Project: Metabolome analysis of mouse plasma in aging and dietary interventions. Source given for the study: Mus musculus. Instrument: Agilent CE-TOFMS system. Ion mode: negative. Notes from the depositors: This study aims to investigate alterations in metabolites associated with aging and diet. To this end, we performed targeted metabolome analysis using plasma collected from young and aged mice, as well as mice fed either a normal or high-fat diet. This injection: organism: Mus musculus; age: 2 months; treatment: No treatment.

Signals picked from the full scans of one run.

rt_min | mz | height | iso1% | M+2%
10.00 | 59.540 | 1.9e4 | - | -
10.03 | 92.132 | 1.1e4 | - | -
10.06 | 59.693 | 1.4e4 | - | -
10.08 | 209.012 | 1.3e5 | - | -
10.08 | 419.029 | 4.5e4 | 19 | -
10.08 | 59.638 | 1.6e4 | - | -
10.08 | 210.009 | 1.0e4 | 23 | -
10.09 | 92.009 | 6.3e5 | - | -
10.10 | 119.516 | 1.8e4 | - | -
10.11 | 59.392 | 3.1e4 | - | -
10.11 | 59.983 | 1.7e4 | - | -
10.13 | 119.325 | 2.7e4 | - | -
10.16 | 191.019 | 1.6e5 | 6 | -
10.18 | 59.724 | 1.2e4 | - | -
10.18 | 115.001 | 9.6e3 | - | -
10.23 | 59.477 | 2.3e4 | - | -
10.25 | 119.515 | 1.7e4 | - | -
10.26 | 59.450 | 2.5e4 | - | -
10.26 | 59.706 | 1.2e4 | - | -
10.27 | 59.388 | 3.1e4 | - | -
10.27 | 59.508 | 2.1e4 | - | -
10.28 | 59.983 | 1.7e4 | - | -
10.35 | 92.132 | 9.9e3 | - | -
10.35 | 60.120 | 8.8e3 | - | -
10.37 | 119.604 | 1.4e4 | - | -
10.40 | 119.516 | 1.7e4 | - | -
10.40 | 60.998 | 1.4e4 | - | -
10.41 | 59.979 | 1.6e4 | - | -
10.42 | 119.478 | 1.8e4 | - | -
10.45 | 119.560 | 1.5e4 | - | -
10.47 | 119.439 | 2.3e4 | - | -
10.49 | 92.009 | 6.1e5 | - | -
10.50 | 133.010 | 5.8e4 | - | -
10.54 | 117.018 | 3.0e4 | - | -
10.54 | 59.450 | 2.5e4 | - | -
10.54 | 59.477 | 2.2e4 | - | -
10.55 | 119.777 | 9.1e3 | - | -
10.61 | 119.650 | 1.4e4 | - | -
10.61 | 60.116 | 9.0e3 | - | -
10.72 | 59.477 | 2.3e4 | - | -
